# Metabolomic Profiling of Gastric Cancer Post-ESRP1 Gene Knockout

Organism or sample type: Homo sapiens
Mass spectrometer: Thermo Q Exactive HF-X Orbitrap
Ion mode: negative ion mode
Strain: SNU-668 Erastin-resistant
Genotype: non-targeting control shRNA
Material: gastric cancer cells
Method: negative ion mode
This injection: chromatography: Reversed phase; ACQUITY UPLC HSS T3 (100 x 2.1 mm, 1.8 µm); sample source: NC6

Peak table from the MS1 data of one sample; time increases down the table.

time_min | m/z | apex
7.29 | 432.639 | 5.5e5
7.29 | 119.971 | 5.3e5
7.29 | 376.678 | 5.1e5
7.29 | 488.674 | 5.0e5
7.29 | 490.597 | 4.9e5
7.29 | 508.568 | 4.8e5
7.29 | 428.718 | 4.0e5
7.29 | 370.760 | 3.9e5
7.29 | 439.763 | 3.8e5
7.29 | 116.034 | 3.6e5
7.29 | 209.853 | 3.3e5
7.29 | 271.806 | 3.1e5
7.29 | 499.646 | 2.8e5
7.29 | 82.985 | 2.7e5
7.29 | 197.754 | 1.3e6
7.29 | 354.786 | 1.0e6
7.29 | 195.758 | 1.0e6
7.29 | 360.704 | 8.1e5
7.29 | 195.876 | 7.2e5
7.29 | 401.700 | 6.9e5
7.29 | 267.812 | 6.2e5
7.29 | 294.831 | 4.5e5
7.29 | 184.831 | 4.3e5
7.29 | 345.738 | 4.2e5
7.29 | 82.957 | 2.8e5
7.30 | 137.917 | 2.6e6
7.30 | 107.993 | 7.7e5
7.31 | 820.562 | 2.7e6
7.31 | 279.920 | 2.1e6
7.31 | 139.006 | 1.6e6
7.31 | 281.917 | 1.3e6
7.31 | 847.581 | 1.0e6
7.31 | 830.590 | 9.5e5
7.31 | 126.921 | 8.1e5
7.31 | 716.522 | 8.0e5
7.32 | 233.927 | 2.0e6
7.32 | 212.943 | 1.2e6
7.32 | 235.924 | 1.1e6
7.32 | 182.919 | 8.8e5
7.32 | 823.563 | 7.7e5
7.32 | 208.905 | 3.5e6
7.32 | 203.799 | 2.9e6
7.32 | 175.968 | 2.6e6
7.32 | 213.950 | 2.5e6
7.32 | 163.955 | 2.1e6
7.32 | 318.704 | 2.1e6
7.32 | 245.752 | 1.7e6
7.32 | 170.847 | 1.6e6
7.32 | 319.817 | 1.5e6
7.32 | 314.710 | 1.4e6
7.32 | 329.847 | 1.2e6
7.32 | 321.814 | 1.0e6
7.33 | 330.890 | 2.3e6
7.33 | 337.816 | 2.0e6
7.33 | 316.707 | 1.8e6
7.33 | 212.001 | 1.4e6
7.33 | 218.934 | 1.3e6
7.33 | 184.867 | 1.1e6
7.33 | 177.836 | 1.1e6
7.34 | 151.873 | 3.0e6
7.34 | 373.773 | 2.7e6
7.34 | 294.796 | 2.6e6
7.34 | 388.719 | 2.5e6
7.34 | 304.825 | 2.3e6
7.34 | 184.879 | 2.1e6
7.34 | 284.852 | 2.0e6
7.34 | 332.887 | 1.9e6
7.34 | 335.819 | 1.9e6
7.34 | 300.831 | 1.7e6
7.34 | 320.800 | 1.3e6
7.34 | 256.836 | 1.2e6
7.34 | 152.943 | 1.1e6
7.34 | 381.825 | 7.6e5
7.35 | 255.836 | 3.6e6
7.35 | 399.791 | 3.1e6
7.35 | 158.846 | 2.7e6
7.35 | 257.833 | 2.5e6
7.35 | 184.972 | 2.0e6
7.35 | 397.794 | 1.9e6
7.35 | 401.788 | 1.9e6
7.35 | 380.687 | 1.9e6
7.35 | 398.747 | 1.8e6
7.35 | 339.813 | 1.8e6
7.35 | 166.832 | 1.5e6
7.35 | 406.690 | 1.3e6
7.35 | 394.664 | 1.0e6
7.35 | 222.882 | 1.0e6
7.35 | 238.846 | 1.0e6
7.35 | 199.860 | 3.3e6
7.35 | 201.858 | 3.2e6
7.35 | 309.801 | 2.9e6
7.35 | 355.782 | 2.4e6
7.35 | 351.756 | 2.0e6
7.35 | 356.803 | 2.0e6
7.35 | 297.778 | 1.9e6
7.35 | 352.809 | 1.8e6
7.35 | 185.923 | 1.4e6
7.35 | 402.696 | 1.3e6
7.35 | 431.738 | 1.2e6
7.35 | 510.668 | 1.2e6
7.35 | 80.150 | 9.0e5
7.36 | 336.795 | 3.8e6
7.36 | 231.804 | 3.1e6
7.36 | 375.770 | 3.1e6
7.36 | 96.927 | 2.8e6
7.36 | 334.755 | 2.6e6
7.36 | 326.791 | 2.4e6
7.36 | 295.780 | 2.3e6
7.36 | 405.720 | 2.3e6
7.36 | 490.611 | 2.3e6
7.36 | 280.773 | 1.7e6
7.36 | 420.688 | 1.5e6
7.36 | 280.788 | 1.5e6
7.36 | 216.874 | 1.5e6
7.36 | 417.652 | 1.5e6
7.36 | 184.881 | 1.5e6
7.36 | 382.684 | 1.4e6
7.36 | 359.777 | 1.4e6
7.36 | 236.905 | 1.3e6
7.36 | 404.693 | 1.3e6
7.36 | 328.720 | 1.3e6
7.36 | 303.095 | 1.2e6
7.36 | 343.787 | 1.2e6
7.36 | 476.639 | 1.1e6
7.36 | 495.606 | 1.1e6
7.36 | 136.936 | 9.6e5
7.36 | 389.720 | 9.4e5
7.36 | 283.771 | 9.0e5
7.37 | 292.799 | 3.8e6
7.37 | 268.762 | 3.8e6
7.37 | 414.654 | 3.8e6
7.37 | 436.709 | 3.5e6
7.37 | 344.757 | 3.5e6
7.37 | 284.767 | 3.2e6
7.37 | 114.919 | 3.1e6
7.37 | 208.843 | 2.7e6
7.37 | 144.912 | 2.7e6
7.37 | 412.657 | 2.4e6
7.37 | 157.869 | 2.1e6
7.37 | 492.608 | 2.0e6
7.37 | 418.648 | 2.0e6
7.37 | 272.756 | 2.0e6
7.37 | 416.746 | 1.9e6
7.37 | 371.776 | 1.8e6
7.37 | 140.885 | 1.6e6
7.37 | 357.779 | 1.6e6
7.37 | 402.722 | 1.6e6
7.37 | 266.764 | 1.6e6
7.37 | 464.662 | 1.6e6
7.37 | 430.674 | 1.6e6
7.37 | 308.773 | 1.5e6
7.37 | 159.911 | 1.5e6
7.37 | 500.640 | 1.5e6
7.37 | 271.760 | 1.5e6
7.37 | 353.753 | 1.5e6
7.37 | 132.857 | 1.4e6
7.37 | 435.732 | 1.2e6
7.37 | 423.707 | 1.1e6
7.37 | 504.635 | 9.1e5
7.37 | 125.912 | 8.9e5
7.38 | 398.685 | 3.7e6
7.38 | 376.766 | 3.5e6
7.38 | 111.926 | 2.9e6
7.38 | 397.689 | 2.6e6
7.38 | 407.718 | 2.6e6
7.38 | 354.806 | 2.4e6
7.38 | 409.715 | 2.3e6
7.38 | 316.789 | 2.3e6
7.38 | 226.744 | 2.1e6
7.38 | 204.848 | 2.1e6
7.38 | 226.871 | 2.1e6
7.38 | 494.605 | 1.8e6
7.38 | 451.702 | 1.8e6
7.38 | 298.744 | 1.8e6
7.38 | 395.691 | 1.7e6
7.38 | 140.947 | 1.6e6
7.38 | 392.694 | 1.4e6
7.38 | 449.705 | 1.4e6
7.38 | 493.609 | 1.4e6
7.38 | 433.735 | 1.3e6
7.38 | 169.934 | 1.3e6
7.38 | 296.793 | 1.3e6
7.38 | 233.865 | 1.3e6
7.38 | 132.914 | 9.7e5
7.38 | 95.931 | 9.4e5
7.38 | 365.811 | 9.3e5
7.38 | 80.139 | 8.3e5
7.38 | 136.880 | 8.0e5
7.38 | 80.070 | 6.7e5
7.39 | 206.845 | 3.8e6
7.39 | 282.770 | 3.8e6
7.39 | 325.790 | 3.8e6
7.39 | 423.687 | 3.0e6
7.39 | 339.793 | 3.0e6
7.39 | 394.691 | 2.7e6
7.39 | 410.711 | 2.5e6
7.39 | 327.767 | 2.2e6
7.39 | 226.747 | 2.2e6
7.39 | 386.722 | 2.2e6
7.39 | 378.690 | 2.0e6
7.39 | 113.923 | 2.0e6
7.39 | 286.765 | 1.7e6
7.39 | 429.678 | 1.7e6
7.39 | 390.716 | 1.5e6
7.39 | 472.644 | 1.2e6
7.39 | 501.640 | 8.8e5
7.39 | 341.790 | 2.3e6
7.39 | 290.802 | 2.2e6
7.39 | 430.717 | 1.9e6
7.39 | 502.637 | 1.7e6
7.39 | 414.748 | 1.6e6
7.39 | 353.785 | 1.5e6
7.39 | 512.665 | 1.4e6
7.39 | 337.796 | 1.1e6
7.39 | 418.743 | 1.1e6
7.40 | 440.746 | 3.4e6
7.40 | 448.735 | 2.5e6
7.40 | 435.712 | 2.5e6
7.40 | 342.786 | 2.5e6
7.40 | 315.792 | 2.4e6
7.40 | 441.747 | 2.2e6
7.40 | 140.887 | 1.4e6
7.40 | 236.772 | 1.1e6
7.41 | 322.823 | 3.1e6
7.41 | 347.824 | 2.9e6
7.41 | 318.829 | 2.7e6
7.41 | 321.827 | 1.8e6
7.41 | 138.890 | 1.8e6
7.41 | 214.877 | 1.2e6
7.41 | 375.839 | 9.9e5
7.42 | 461.805 | 3.5e6
7.42 | 566.752 | 3.4e6
7.42 | 296.910 | 3.2e6
7.42 | 457.768 | 2.6e6
7.42 | 570.747 | 2.2e6
7.42 | 556.723 | 1.6e6
7.42 | 560.719 | 1.5e6
7.42 | 458.764 | 1.3e6
7.42 | 672.702 | 1.3e6
7.42 | 548.786 | 1.3e6
7.42 | 329.859 | 1.1e6
7.43 | 576.781 | 3.8e6
7.43 | 577.782 | 3.0e6
7.43 | 475.828 | 2.9e6
7.43 | 574.784 | 2.5e6
7.43 | 580.776 | 2.3e6
7.43 | 579.779 | 2.1e6
7.43 | 137.944 | 1.9e6
7.43 | 362.844 | 1.8e6
7.43 | 489.820 | 1.5e6
7.43 | 383.871 | 1.4e6
7.43 | 468.793 | 9.7e5
7.43 | 99.925 | 9.2e5
7.43 | 179.991 | 9.0e5
7.43 | 121.949 | 8.8e5
7.43 | 105.960 | 7.8e5
7.43 | 446.833 | 6.4e5
7.43 | 342.881 | 5.8e5
7.43 | 387.866 | 5.4e5
7.43 | 150.912 | 5.4e5
7.43 | 491.891 | 3.7e6
7.43 | 587.811 | 3.7e6
7.43 | 306.939 | 3.6e6
7.43 | 596.839 | 3.2e6
7.43 | 452.866 | 2.6e6
7.43 | 584.812 | 2.5e6
7.43 | 393.900 | 2.1e6
7.43 | 585.813 | 2.1e6
7.43 | 372.873 | 1.8e6
7.43 | 92.959 | 1.6e6
7.43 | 251.925 | 1.6e6
7.43 | 456.861 | 1.6e6
7.43 | 164.998 | 1.5e6
7.43 | 465.893 | 1.4e6
7.43 | 253.922 | 1.4e6
7.43 | 254.822 | 1.2e6
7.43 | 332.852 | 1.2e6
7.43 | 320.888 | 1.1e6
7.43 | 579.875 | 1.1e6
7.43 | 254.977 | 1.1e6
7.43 | 566.847 | 9.9e5
7.43 | 558.815 | 9.2e5
7.43 | 445.836 | 7.9e5
7.43 | 94.956 | 6.6e5
7.43 | 339.887 | 6.0e5
7.43 | 408.871 | 5.9e5
7.43 | 498.852 | 5.2e5
7.44 | 462.895 | 3.9e6
7.44 | 104.959 | 3.7e6
7.44 | 380.904 | 3.6e6
7.44 | 114.988 | 3.5e6
7.44 | 454.864 | 3.1e6
7.44 | 471.833 | 3.1e6
7.44 | 163.001 | 3.0e6
7.44 | 500.919 | 3.0e6
7.44 | 173.030 | 2.7e6
7.44 | 594.841 | 2.6e6
7.44 | 502.917 | 2.1e6
7.44 | 501.920 | 1.9e6
7.44 | 453.867 | 1.8e6
7.44 | 340.883 | 1.7e6
7.44 | 106.956 | 1.7e6
7.44 | 155.978 | 1.7e6
7.44 | 455.865 | 1.5e6
7.44 | 606.867 | 1.5e6
7.44 | 472.924 | 1.5e6
7.44 | 568.844 | 1.5e6
7.44 | 226.965 | 1.4e6
7.44 | 576.875 | 1.4e6
7.44 | 330.917 | 1.3e6
7.44 | 466.891 | 1.1e6
7.44 | 170.870 | 1.1e6
7.44 | 145.035 | 1.1e6
7.44 | 128.959 | 1.0e6
7.44 | 499.849 | 1.0e6
7.44 | 332.914 | 9.4e5
7.44 | 348.915 | 8.2e5
7.44 | 497.851 | 8.1e5
7.44 | 567.848 | 7.1e5
7.44 | 446.895 | 6.7e5
7.44 | 442.837 | 6.4e5
7.44 | 150.980 | 5.9e5
7.45 | 112.985 | 2.2e6
7.45 | 476.824 | 1.9e6
7.45 | 338.886 | 1.3e6
7.45 | 395.897 | 1.3e6
7.45 | 132.980 | 9.0e5
7.45 | 102.988 | 7.6e5
7.45 | 540.819 | 7.4e5
7.46 | 216.937 | 2.6e6
7.46 | 228.900 | 2.0e6
7.46 | 328.858 | 1.8e6
7.46 | 135.006 | 1.4e6
7.46 | 322.886 | 1.3e6
7.46 | 218.934 | 1.2e6
7.46 | 244.942 | 1.1e6
7.46 | 167.834 | 9.6e5
7.46 | 331.856 | 8.2e5
7.46 | 278.819 | 7.4e5
7.47 | 165.836 | 2.2e6
7.47 | 330.855 | 2.1e6
7.47 | 270.787 | 1.7e6
7.47 | 191.858 | 1.5e6
7.47 | 310.860 | 1.4e6
7.47 | 312.857 | 1.3e6
7.47 | 193.853 | 8.5e5
7.47 | 118.930 | 8.3e5
7.47 | 155.873 | 6.3e5
7.47 | 268.791 | 2.4e6
7.47 | 338.792 | 2.0e6
7.47 | 266.794 | 1.2e6
7.47 | 300.831 | 1.1e6
7.47 | 260.759 | 1.0e6
7.47 | 258.762 | 1.0e6
7.47 | 218.871 | 8.0e5
7.47 | 278.907 | 7.5e5
7.47 | 222.882 | 7.1e5
7.47 | 396.751 | 6.3e5
7.47 | 341.790 | 5.4e5
7.47 | 406.779 | 4.7e5
7.48 | 174.828 | 3.4e6
7.48 | 444.740 | 2.9e6
7.48 | 302.828 | 2.1e6
7.48 | 189.861 | 1.9e6
7.48 | 314.791 | 1.9e6
7.48 | 303.766 | 1.8e6
7.48 | 336.795 | 1.3e6
7.48 | 206.845 | 1.0e6
7.48 | 176.825 | 9.4e5
7.48 | 337.816 | 8.9e5
7.48 | 447.738 | 8.7e5
7.48 | 339.793 | 8.6e5
7.48 | 481.789 | 8.4e5
7.48 | 318.802 | 8.1e5
7.48 | 398.748 | 7.1e5
7.48 | 335.819 | 6.8e5
7.48 | 434.712 | 6.6e5
7.48 | 469.762 | 6.5e5
7.48 | 224.879 | 5.9e5
7.48 | 339.813 | 5.7e5
7.48 | 441.747 | 5.2e5
7.48 | 372.830 | 4.8e5
7.48 | 128.880 | 4.7e5
7.49 | 308.800 | 2.5e6
7.49 | 304.762 | 2.5e6
7.49 | 328.763 | 1.5e6
7.49 | 330.760 | 1.4e6
7.49 | 206.789 | 1.0e6
7.49 | 448.735 | 9.2e5
7.49 | 306.822 | 7.6e5
7.49 | 386.722 | 7.6e5
7.49 | 460.718 | 6.9e5
7.49 | 270.876 | 6.5e5
7.49 | 408.714 | 6.1e5
7.49 | 157.943 | 5.4e5
7.49 | 356.767 | 4.3e5
7.50 | 298.771 | 1.9e6
7.50 | 292.799 | 1.8e6
7.50 | 301.769 | 1.5e6
7.50 | 248.821 | 9.5e5
